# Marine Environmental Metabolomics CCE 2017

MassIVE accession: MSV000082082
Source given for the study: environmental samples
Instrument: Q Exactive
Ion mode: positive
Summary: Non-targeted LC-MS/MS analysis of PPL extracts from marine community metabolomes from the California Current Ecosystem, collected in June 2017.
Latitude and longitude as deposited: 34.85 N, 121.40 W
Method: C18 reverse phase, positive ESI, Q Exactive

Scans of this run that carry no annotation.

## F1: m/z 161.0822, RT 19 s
	161.0825|100.00
	120.0558|95.65
	93.0448|61.82
	121.0635|26.34
	96.0445|25.95
	119.0604|20.53
	134.0713|19.47
	95.0605|18.48
	79.0294|12.54
	92.0496|9.58
	111.0555|9.51
	108.0558|6.11
	107.0604|5.55
	105.0700|4.95

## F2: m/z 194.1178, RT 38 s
	194.1176|100.00
	135.0441|45.65
	107.0492|3.39
	176.1066|2.11
	162.0910|1.08

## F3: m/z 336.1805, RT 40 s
	336.1812|100.00
	318.1416|2.59
	318.1751|2.29
	318.1021|2.24
	180.1025|1.63
	292.1606|1.61
	290.1117|1.48
	319.1303|1.40
	290.1441|1.26
	319.0934|1.16
	274.1474|1.10
	291.0982|0.93
	275.1036|0.90
	291.1347|0.88

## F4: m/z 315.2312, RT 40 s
	102.1279|100.00
	297.1493|3.55

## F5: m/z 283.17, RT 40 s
	283.1694|100.00
	102.1278|58.06
	265.1194|8.09
	265.1549|4.36
	237.1248|3.15
	265.0823|3.06
	237.0875|2.82
	223.1076|2.16
	266.1027|1.98
	221.0928|1.90

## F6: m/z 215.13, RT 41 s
	139.0728|100.00
	151.0729|24.95
	153.0885|10.11
	123.0805|4.92
	171.0994|3.68
	97.0509|3.39

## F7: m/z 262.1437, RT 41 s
	262.1437|100.00
	244.1334|3.78
	216.1027|1.68
	216.1392|1.42
	218.1180|1.15
	244.0956|1.00
	202.0860|0.90
	202.1227|0.89
	256.9402|0.84
	200.1435|0.76
	238.9295|0.73

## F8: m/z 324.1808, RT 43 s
	324.1808|100.00
	306.1020|3.27
	260.0921|2.13
	278.1028|1.21
	306.1410|1.11
	307.1295|1.02
	306.1725|0.92
	307.0948|0.85
	264.1580|0.80
	292.1363|0.72
	250.1451|0.69
	261.1234|0.69
	278.1444|0.68
	235.1074|0.67

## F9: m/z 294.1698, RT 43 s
	294.1702|100.00
	277.1183|1.22
	276.1609|1.14
	276.1300|0.97
	276.0859|0.86
	248.0905|0.73
	248.1273|0.68
	258.1501|0.64
	208.1340|0.61
	234.1114|0.56
	238.9426|0.55
	80.0006|0.51

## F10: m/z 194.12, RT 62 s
	194.1177|100.00
	135.0442|50.93
	107.0493|2.92
	176.1067|2.38
	170.9734|1.79
	149.0600|1.58
	176.0708|1.46

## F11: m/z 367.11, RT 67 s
	367.1136|100.00
	349.1031|60.30
	321.1071|31.24
	331.0910|25.78
	303.0960|24.93
	349.1411|24.89
	307.0911|11.96
	331.1284|11.12
	277.1180|10.99
	260.0911|6.78
	303.1311|6.70
	305.1113|6.42
	349.0613|6.18
	275.1023|5.49

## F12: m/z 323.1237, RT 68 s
	323.1247|100.00
	305.1133|18.19
	277.1182|7.49
	279.1336|4.23
	305.1492|3.87
	305.0765|3.82
	306.1002|3.40
	261.1234|3.20
	287.0988|2.83
	259.1081|1.75
	260.0916|1.73
	218.0812|1.61
	277.0826|1.59
	263.1017|1.54

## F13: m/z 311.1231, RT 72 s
	311.1242|100.00
	293.1129|32.32
	265.1192|14.07
	293.1483|8.58
	247.1073|8.32
	294.0980|8.03
	275.1024|7.49
	248.0922|6.77
	267.1346|6.39
	249.1238|5.44
	276.0842|5.26
	204.1025|5.13
	293.0793|4.14
	221.1291|3.40

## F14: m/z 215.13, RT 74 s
	139.0728|100.00
	151.0728|49.05
	153.0884|7.65
	183.0990|5.20
	97.0509|3.89
	171.0991|3.86
	123.0806|2.21

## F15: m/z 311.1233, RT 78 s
	311.1240|100.00
	293.1125|29.56
	265.1175|11.74
	293.1484|8.32
	249.1231|7.68
	247.1078|6.82
	293.0760|6.82
	294.0985|6.81
	204.1018|6.78
	275.1007|6.09
	159.0805|5.60
	176.1074|3.30
	177.0904|3.00
	159.1171|2.95

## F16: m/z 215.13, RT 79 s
	139.0727|100.00
	151.0728|37.79
	153.0884|8.66
	171.0990|4.03
	183.0992|3.43
	97.0510|3.19

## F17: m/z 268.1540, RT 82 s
	268.1550|100.00
	208.1341|2.95
	194.1175|2.42
	222.1499|2.36
	250.1450|1.94
	251.1391|0.96
	98.0965|0.91
	204.1386|0.84
	223.1093|0.70
	251.1017|0.68
	180.1013|0.64
	206.0808|0.61
	250.0696|0.59
	156.1383|0.59

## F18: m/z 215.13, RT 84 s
	139.0728|100.00
	151.0729|28.25
	153.0885|8.52
	171.0991|3.55
	97.0510|3.42
	183.0992|2.31

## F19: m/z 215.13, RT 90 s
	139.0728|100.00
	151.0728|22.16
	153.0884|8.45
	171.0991|3.70
	97.0510|3.54

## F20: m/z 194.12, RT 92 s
	194.1175|100.00
	135.0441|46.22
	107.0493|3.40
	176.1068|3.16
	170.9730|2.55
	149.0600|1.76
	142.9779|1.49

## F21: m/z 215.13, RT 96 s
	139.0727|100.00
	151.0728|20.73
	153.0884|8.43
	171.0993|3.97
	97.0509|3.33

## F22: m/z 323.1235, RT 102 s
	323.1239|100.00
	305.1123|28.76
	277.1191|11.85
	305.1474|8.52
	306.0976|8.23
	263.1016|6.34
	259.1054|6.31
	161.0967|4.91
	305.0755|4.54
	287.1003|4.21
	261.1223|3.96
	189.0904|3.88
	260.0920|3.85
	279.1340|3.59

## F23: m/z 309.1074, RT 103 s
	291.0975|100.00
	309.1084|86.99
	291.1327|30.04
	263.1038|20.19
	259.0718|9.62
	277.0818|8.90
	264.1238|8.64
	292.1180|8.27
	263.1376|8.05
	218.0819|7.80
	220.0970|7.78
	246.1127|7.78
	173.0962|7.37
	189.0911|7.15

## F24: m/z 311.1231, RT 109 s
	311.1239|100.00
	293.1127|38.99
	265.1194|19.81
	136.0758|14.83
	293.1486|12.19
	294.0980|11.13
	248.0913|11.01
	275.1027|10.54
	247.1069|8.99
	153.1026|8.57
	206.0810|7.83
	293.0747|7.63
	276.0873|7.56
	251.1024|7.10

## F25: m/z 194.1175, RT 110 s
	194.1177|100.00
	135.0441|45.21
	91.0544|7.08
	147.1171|3.04
	176.1068|2.88
	107.0491|2.08
	170.9735|1.31
	177.1026|1.09
	142.9782|1.07

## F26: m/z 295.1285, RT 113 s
	295.1292|100.00
	277.1185|23.68
	249.1266|7.02
	278.1036|5.11
	232.0972|4.73
	249.0864|4.49
	233.1292|4.16
	161.0963|4.07
	189.0916|3.95
	251.1386|3.93
	138.0914|3.87
	259.1082|3.85
	277.0823|3.70
	119.0858|3.60

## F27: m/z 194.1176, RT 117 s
	194.1176|100.00
	135.0441|45.26
	91.0543|11.86
	147.1168|5.38
	176.1068|4.17
	107.0492|3.11
	176.0712|1.95
	102.0549|1.51
	149.0598|1.38
	177.1026|1.37
	148.1123|1.30
	148.0757|1.09

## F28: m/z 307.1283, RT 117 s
	307.1293|100.00
	289.1178|18.81
	261.1227|7.34
	263.1389|5.94
	245.1291|5.90
	289.1542|5.36
	289.0802|4.74
	262.1091|3.76
	122.0604|3.64
	173.0966|3.51
	124.0759|3.31
	290.1039|3.20
	145.1011|3.04
	109.0650|3.01

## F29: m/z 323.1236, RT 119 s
	323.1241|100.00
	305.1123|33.98
	277.1176|18.10
	305.1483|9.28
	306.0974|7.95
	216.1011|6.50
	287.1041|5.80
	279.1341|5.55
	278.1012|5.54
	259.1047|5.28
	263.1029|4.73
	136.0758|4.40
	232.0974|4.39
	261.1224|4.32

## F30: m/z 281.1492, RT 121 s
	281.1500|100.00
	245.1289|24.51
	263.1391|19.95
	263.1034|4.57
	264.1225|2.68
	235.1075|2.15
	264.0874|2.15
	236.0922|1.75
	192.1020|1.25
	207.1138|1.18
	174.0916|1.14
	176.1075|1.13
	175.1122|1.10
	220.0974|1.08
